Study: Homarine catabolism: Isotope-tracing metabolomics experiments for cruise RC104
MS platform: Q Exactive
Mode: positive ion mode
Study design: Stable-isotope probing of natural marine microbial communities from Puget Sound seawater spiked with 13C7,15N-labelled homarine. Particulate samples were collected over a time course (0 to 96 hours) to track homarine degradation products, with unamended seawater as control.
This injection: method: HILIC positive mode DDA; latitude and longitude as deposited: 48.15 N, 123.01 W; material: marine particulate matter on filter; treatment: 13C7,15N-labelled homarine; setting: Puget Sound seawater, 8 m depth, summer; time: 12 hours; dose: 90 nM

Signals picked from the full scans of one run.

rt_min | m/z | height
24.55 | 124.087 | 7.4e4
24.57 | 864.784 | 2.0e5
24.57 | 466.856 | 1.6e5
24.57 | 843.805 | 1.6e5
24.57 | 832.814 | 1.6e5
24.57 | 667.793 | 9.9e4
24.58 | 559.856 | 4.5e5
24.58 | 760.794 | 3.1e5
24.58 | 696.820 | 2.6e5
24.58 | 354.895 | 2.6e5
24.58 | 759.823 | 1.5e5
24.58 | 444.873 | 1.5e5
24.58 | 602.349 | 1.1e5
24.58 | 895.785 | 9.6e4
24.58 | 707.343 | 8.1e4
24.58 | 864.816 | 7.2e4
24.59 | 446.846 | 3.8e6
24.59 | 716.830 | 3.5e6
24.59 | 208.938 | 2.9e6
24.59 | 705.839 | 2.1e6
24.59 | 747.830 | 1.7e6
24.59 | 654.829 | 1.4e6
24.59 | 552.810 | 1.3e6
24.59 | 643.838 | 6.9e5
24.59 | 685.830 | 6.8e5
24.59 | 82.027 | 5.8e5
24.59 | 853.794 | 4.8e5
24.59 | 297.921 | 4.1e5
24.59 | 276.914 | 3.7e5
24.59 | 695.851 | 3.5e5
24.59 | 633.850 | 3.4e5
24.59 | 413.860 | 2.8e5
24.59 | 581.838 | 2.6e5
24.59 | 801.313 | 2.3e5
24.59 | 820.821 | 2.3e5
24.59 | 885.797 | 2.0e5
24.59 | 475.874 | 1.9e5
24.59 | 488.869 | 1.3e5
24.59 | 854.296 | 1.3e5
24.59 | 61.048 | 9.9e4
